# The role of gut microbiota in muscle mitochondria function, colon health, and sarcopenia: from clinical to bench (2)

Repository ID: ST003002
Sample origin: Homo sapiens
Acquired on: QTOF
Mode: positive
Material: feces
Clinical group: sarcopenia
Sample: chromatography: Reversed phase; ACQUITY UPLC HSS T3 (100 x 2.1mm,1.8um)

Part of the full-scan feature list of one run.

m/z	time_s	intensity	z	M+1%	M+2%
264.090	95	3.1e2	-	-	-
245.161	96	5.4e2	-	-	-
71.953	96	4.1e2	-	-	-
307.064	96	3.1e2	-	-	-
70.958	96	8.8e2	-	-	-
112.953	96	6.3e2	-	-	-
188.128	96	5.0e2	-	-	-
168.064	96	3.2e2	-	-	-
189.991	96	3.0e2	-	-	-
220.137	96	2.8e2	-	-	-
183.051	97	1.1e3	-	-	-
382.149	97	6.2e2	-	-	-
267.134	97	4.5e2	-	-	-
250.144	97	5.6e2	-	-	-
126.022	97	4.7e2	-	-	-
114.086	97	3.6e2	-	-	-
170.081	97	3.1e2	-	-	-
86.060	97	3.0e2	-	-	-
200.022	97	2.9e2	-	-	-
89.090	97	2.7e2	-	-	-
187.064	98	1.2e3	-	-	-
112.050	98	4.2e2	-	-	-
151.123	98	3.6e2	-	-	-
69.516	98	2.9e2	-	-	-
254.174	98	6.3e2	-	-	-
289.939	98	4.5e2	-	-	-
104.993	98	3.9e2	-	-	-
282.135	98	3.8e2	-	-	-
87.925	98	2.7e2	-	-	-
70.981	99	9.4e2	-	-	-
217.191	99	5.5e2	-	-	-
498.088	99	5.3e2	-	-	-
313.147	99	5.3e2	-	-	-
205.021	99	4.9e2	-	-	-
158.937	99	4.8e2	-	-	-
150.092	99	4.5e2	-	-	-
200.139	99	3.8e2	-	-	-
293.151	99	3.5e2	-	-	-
131.950	100	1.5e3	-	-	-
102.969	100	8.7e2	-	-	-
171.966	100	7.9e2	-	-	-
199.108	100	6.0e2	-	-	-
246.145	100	1.1e3	-	-	-
308.149	100	6.2e2	-	-	-
244.202	100	4.7e2	-	-	-
212.091	100	3.9e2	-	-	-
70.943	100	3.2e2	-	-	-
194.165	101	8.8e2	-	-	-
254.139	101	6.4e2	-	-	-
242.150	101	3.9e2	-	-	-
229.118	101	2.7e2	-	-	-
150.055	102	1.5e3	-	-	-
238.153	102	1.2e3	-	-	-
136.923	102	3.7e2	-	-	-
113.964	102	6.9e2	-	-	-
236.128	102	4.4e2	-	-	-
153.979	102	3.9e2	-	-	-
256.140	102	3.6e2	-	-	-
61.527	102	2.9e2	-	-	-
245.982	103	6.8e2	-	-	-
140.093	103	5.7e2	-	-	-
211.107	103	5.4e2	-	-	-
284.149	103	3.9e2	-	-	-
224.102	103	3.1e2	-	-	-
170.996	103	1.4e3	-	-	-
227.102	103	1.1e3	-	-	-
152.986	103	6.1e2	-	-	-
225.121	103	5.2e2	-	-	-
326.159	103	3.4e2	-	-	-
143.118	104	8.3e2	-	-	-
69.995	104	4.9e2	-	-	-
94.041	104	4.4e2	-	-	-
304.187	104	4.3e2	-	-	-
56.966	104	4.2e2	-	-	-
96.962	104	2.9e2	-	-	-
100.973	104	2.8e2	-	-	-
298.118	104	2.7e2	-	-	-
131.930	104	6.1e2	-	-	-
171.981	104	5.8e2	-	-	-
295.139	104	4.2e2	-	-	-
74.061	104	3.3e2	-	-	-
170.081	104	3.3e2	-	-	-
410.180	104	2.9e2	-	-	-
203.059	104	1.6e3	-	-	-
232.003	104	1.5e3	-	-	-
239.114	104	1.3e3	-	-	-
217.038	104	4.7e2	-	-	-
265.118	104	4.6e2	-	-	-
318.165	104	3.0e2	-	-	-
261.097	104	2.6e2	-	-	-
354.047	105	8.5e2	-	-	-
296.149	105	7.4e2	-	-	-
145.008	105	6.5e2	-	-	-
341.170	105	6.4e2	-	-	-
53.019	105	5.5e2	-	-	-
170.002	105	5.0e2	-	-	-
319.165	105	4.8e2	-	-	-
127.039	105	3.9e2	-	-	-
257.131	105	3.7e2	-	-	-
337.139	105	7.0e2	-	-	-
178.086	105	6.3e2	-	-	-
100.944	105	4.5e2	-	-	-
142.954	105	4.2e2	-	-	-
394.112	105	3.4e2	-	-	-
127.956	105	3.0e2	-	-	-
331.950	106	4.6e2	-	-	-
271.081	106	3.3e2	-	-	-
240.123	106	2.5e2	-	-	-
250.094	106	7.2e2	-	-	-
393.285	107	1.2e3	-	-	-
345.286	107	1.2e3	-	-	-
114.091	107	1.2e3	-	-	-
209.129	107	6.8e2	-	-	-
88.076	107	4.7e2	-	-	-
103.123	107	1.2e3	-	-	-
195.147	107	1.1e3	-	-	-
69.070	107	5.6e2	-	-	-
119.035	108	9.3e2	-	-	-
339.039	108	7.8e2	-	-	-
228.133	108	3.5e2	-	-	-
79.055	108	1.3e3	-	-	-
204.033	108	1.1e3	-	-	-
91.055	108	9.1e2	-	-	-
93.070	108	8.3e2	-	-	-
105.045	108	5.5e2	-	-	-
369.111	108	4.2e2	-	-	-
295.130	108	3.7e2	-	-	-
69.516	108	2.6e2	-	-	-
149.060	109	1.3e3	-	-	-
175.007	109	6.3e2	-	-	-
267.029	109	5.3e2	-	-	-
210.050	109	5.1e2	-	-	-
275.196	109	4.6e2	-	-	-
280.027	109	3.9e2	-	-	-
373.161	109	3.3e2	-	-	-
170.129	109	7.6e2	-	-	-
242.150	109	4.2e2	-	-	-
300.145	109	3.9e2	-	-	-
382.171	110	3.9e2	-	-	-
323.160	110	8.5e2	-	-	-
307.165	110	4.6e2	-	-	-
254.103	110	3.9e2	-	-	-
142.123	111	8.5e2	-	-	-
230.113	111	6.8e2	-	-	-
383.180	111	5.4e2	-	-	-
211.107	111	5.1e2	-	-	-
207.113	111	2.9e2	-	-	-
250.108	111	1.4e3	-	-	-
148.076	111	1.2e3	-	-	-
320.182	111	3.5e2	-	-	-
278.187	112	6.9e2	-	-	-
215.139	112	6.4e2	-	-	-
349.259	112	4.1e2	-	-	-
277.191	112	4.0e2	-	-	-
280.118	112	2.8e2	-	-	-
265.079	112	1.0e3	-	-	-
164.997	112	8.5e2	-	-	-
341.065	112	6.1e2	-	-	-
234.153	112	5.0e2	-	-	-
305.149	112	4.8e2	-	-	-
255.133	112	4.6e2	-	-	-
81.033	112	4.4e2	-	-	-
110.024	112	3.5e2	-	-	-
309.180	112	3.3e2	-	-	-
117.055	113	7.5e2	-	-	-
169.097	113	7.3e2	-	-	-
304.186	113	5.5e2	-	-	-
356.030	113	5.3e2	-	-	-
369.115	113	3.7e2	-	-	-
78.023	113	3.6e2	-	-	-
161.011	113	3.3e2	-	-	-
325.176	113	2.8e2	-	-	-
154.050	113	1.1e3	-	-	-
243.134	113	8.7e2	-	-	-
125.026	113	5.9e2	-	-	-
225.122	113	4.2e2	-	-	-
318.165	113	3.8e2	-	-	-
74.060	113	3.4e2	-	-	-
468.186	113	3.4e2	-	-	-
236.101	113	3.2e2	-	-	-
158.118	114	1.5e3	-	-	-
261.144	114	1.2e3	-	-	-
249.126	114	9.6e2	-	-	-
171.113	114	8.3e2	-	-	-
227.103	114	7.6e2	-	-	-
204.069	114	7.3e2	-	-	-
209.101	114	5.1e2	-	-	-
409.196	114	4.9e2	-	-	-
299.196	114	4.9e2	-	-	-
182.118	114	3.6e2	-	-	-
281.149	114	9.6e2	-	-	-
99.980	114	9.1e2	-	-	-
382.150	114	5.5e2	-	-	-
342.155	114	5.0e2	-	-	-
247.111	114	3.6e2	-	-	-
272.937	114	3.0e2	-	-	-
331.197	114	2.6e2	-	-	-
163.059	114	2.6e2	-	-	-
231.134	115	1.4e3	-	-	-
186.058	115	4.8e2	-	-	-
210.117	115	4.4e2	-	-	-
289.154	115	3.9e2	-	-	-
328.138	115	3.7e2	-	-	-
272.160	115	3.3e2	-	-	-
310.129	115	2.8e2	-	-	-
215.990	115	2.5e2	-	-	-
396.128	115	8.3e2	-	-	-
266.107	115	6.1e2	-	-	-
111.044	115	6.0e2	-	-	-
229.155	115	4.3e2	-	-	-
200.022	115	3.8e2	-	-	-
56.966	115	3.1e2	-	-	-
344.171	115	2.7e2	-	-	-
238.118	116	1.0e3	-	-	-
277.127	116	7.2e2	-	-	-
354.155	116	5.2e2	-	-	-
467.201	116	3.9e2	-	-	-
136.075	116	3.3e2	-	-	-
278.100	116	3.0e2	-	-	-
128.951	116	2.9e2	-	-	-
205.134	116	1.4e3	-	-	-
290.171	116	9.6e2	-	-	-
250.143	116	5.5e2	-	-	-
288.136	116	3.9e2	-	-	-
246.091	116	2.8e2	-	-	-
378.118	116	2.5e2	-	-	-
219.113	117	1.2e3	-	-	-
237.124	117	1.2e3	-	-	-
249.160	117	7.9e2	-	-	-
187.977	117	7.1e2	-	-	-
390.653	117	6.3e2	-	-	-
158.140	117	5.1e2	-	-	-
136.923	117	4.1e2	-	-	-
69.516	117	3.4e2	-	-	-
481.187	117	3.0e2	-	-	-
322.138	117	3.0e2	-	-	-
198.044	117	1.5e3	-	-	-
324.144	117	1.4e3	1	26	-
112.991	117	1.1e3	-	-	-
173.129	117	1.1e3	-	-	-
211.118	117	6.3e2	-	-	-
283.237	117	4.1e2	-	-	-
159.994	117	3.7e2	-	-	-
319.136	117	3.1e2	-	-	-
239.091	118	9.2e2	-	-	-
313.089	118	8.0e2	-	-	-
242.113	118	7.3e2	-	-	-
195.112	118	7.3e2	-	-	-
237.098	118	6.8e2	-	-	-
252.121	118	5.7e2	-	-	-
282.192	118	5.6e2	-	-	-
274.176	118	5.3e2	-	-	-
221.091	118	4.6e2	-	-	-
244.202	118	4.5e2	-	-	-
264.122	118	4.3e2	-	-	-
780.294	118	4.0e2	-	-	-
273.029	118	3.9e2	-	-	-
82.065	118	3.5e2	-	-	-
336.144	118	6.1e2	-	-	-
213.124	118	5.5e2	-	-	-
173.012	118	4.4e2	-	-	-
239.139	118	3.2e2	-	-	-
310.164	118	2.9e2	-	-	-
175.028	119	7.9e2	-	-	-
215.139	119	3.9e2	-	-	-
258.116	119	3.3e2	-	-	-
321.144	119	3.2e2	-	-	-
164.107	119	1.0e3	-	-	-
309.145	119	6.2e2	-	-	-
279.135	119	5.1e2	-	-	-
238.153	119	4.8e2	-	-	-
116.070	119	4.4e2	-	-	-
288.165	119	4.2e2	-	-	-
111.984	119	4.0e2	-	-	-
169.084	119	3.6e2	-	-	-
398.144	119	3.2e2	-	-	-
251.140	119	3.1e2	-	-	-
197.128	119	3.0e2	-	-	-
452.189	119	2.6e2	-	-	-
332.148	120	4.0e2	-	-	-
293.152	120	3.9e2	-	-	-
178.123	120	3.4e2	-	-	-
308.148	120	3.0e2	-	-	-
292.154	120	1.5e3	-	-	-
334.129	120	4.4e2	-	-	-
317.182	120	4.1e2	-	-	-
448.204	121	1.2e3	1	24	-
86.060	121	6.1e2	-	-	-
190.049	121	3.7e2	-	-	-
253.154	121	8.5e2	-	-	-
226.109	121	3.0e2	-	-	-
310.176	122	6.9e2	-	-	-
380.134	122	6.8e2	-	-	-
223.107	122	5.9e2	-	-	-
277.191	122	5.6e2	-	-	-
118.086	122	4.3e2	-	-	-
254.140	122	4.3e2	-	-	-
127.039	122	3.6e2	-	-	-
222.112	122	3.5e2	-	-	-
277.154	122	3.0e2	-	-	-
96.962	122	2.5e2	-	-	-
243.134	122	1.3e3	-	-	-
393.202	122	6.1e2	-	-	-
142.087	122	4.6e2	-	-	-
384.175	122	3.9e2	-	-	-
359.265	122	3.8e2	-	-	-
332.181	122	3.7e2	-	-	-
198.075	122	3.0e2	-	-	-
242.101	123	9.9e2	-	-	-
196.097	123	6.8e2	-	-	-
206.092	123	6.7e2	-	-	-
363.119	123	5.3e2	-	-	-
316.223	123	5.2e2	-	-	-
128.107	123	3.2e2	-	-	-
91.015	123	3.6e2	-	-	-
260.128	123	3.6e2	-	-	-
223.144	123	3.5e2	-	-	-
216.087	123	3.3e2	-	-	-
320.181	123	3.2e2	-	-	-
269.151	123	3.0e2	-	-	-
391.207	124	1.2e3	-	-	-
94.041	124	3.5e2	-	-	-
306.133	124	8.0e2	-	-	-
113.017	125	1.3e3	-	-	-
172.000	125	4.4e2	-	-	-
266.161	125	4.3e2	-	-	-
214.155	126	1.5e3	-	-	-
342.045	126	9.4e2	-	-	-
551.199	126	6.8e2	-	-	-
242.053	126	6.2e2	-	-	-
376.007	126	5.8e2	-	-	-
319.129	126	5.3e2	-	-	-
298.127	126	4.6e2	-	-	-
147.005	126	4.1e2	-	-	-
262.981	126	2.9e2	-	-	-
166.087	126	7.7e2	-	-	-
138.012	126	7.3e2	-	-	-
269.222	126	7.2e2	-	-	-
260.160	126	5.9e2	-	-	-
451.291	126	5.3e2	-	-	-
281.061	126	4.6e2	-	-	-
404.170	126	2.9e2	-	-	-
293.151	127	5.5e2	-	-	-
302.208	127	4.5e2	-	-	-
394.184	128	5.0e2	-	-	-
293.063	128	1.3e3	-	-	-
127.039	128	6.1e2	-	-	-
350.123	128	5.0e2	-	-	-
363.191	128	4.1e2	-	-	-
311.074	129	5.8e2	-	-	-
206.118	129	4.3e2	-	-	-
136.062	129	3.5e2	-	-	-
238.143	129	3.3e2	-	-	-
171.981	129	2.9e2	-	-	-
228.134	129	6.7e2	-	-	-
393.173	129	3.8e2	-	-	-
238.070	129	3.6e2	-	-	-
294.143	130	5.2e2	-	-	-
332.218	130	4.6e2	-	-	-
308.149	130	3.8e2	-	-	-
322.129	130	3.2e2	-	-	-
236.092	130	5.2e2	-	-	-
359.266	130	4.4e2	-	-	-
467.203	130	3.1e2	-	-	-
223.107	131	8.6e2	-	-	-
468.186	131	2.6e2	-	-	-
198.113	132	1.3e3	-	-	-
81.070	132	7.8e2	-	-	-
304.186	132	6.8e2	-	-	-
331.197	132	4.2e2	-	-	-
284.197	132	8.6e2	-	-	-
304.118	132	4.3e2	-	-	-
331.950	132	3.5e2	-	-	-
127.956	132	2.7e2	-	-	-
225.073	133	1.4e3	-	-	-
83.050	133	6.8e2	-	-	-
356.171	133	5.8e2	-	-	-
277.117	133	5.4e2	-	-	-
322.201	133	1.6e3	-	-	-
255.134	133	1.0e3	-	-	-
309.191	133	5.1e2	-	-	-
203.139	133	4.7e2	-	-	-
148.112	133	4.0e2	-	-	-
130.087	133	3.3e2	-	-	-
288.191	134	8.2e2	-	-	-
175.123	134	5.7e2	-	-	-
116.070	134	5.0e2	-	-	-
194.038	134	4.9e2	-	-	-
254.150	134	4.2e2	-	-	-
385.179	134	3.1e2	-	-	-
139.075	134	2.9e2	-	-	-
239.175	134	1.4e3	-	-	-
225.123	134	1.1e3	-	-	-
302.208	134	6.9e2	-	-	-
284.160	134	4.3e2	-	-	-
332.180	134	4.0e2	-	-	-
177.948	134	3.8e2	-	-	-
310.174	134	3.5e2	-	-	-
209.079	135	6.4e2	-	-	-
188.067	135	6.1e2	-	-	-
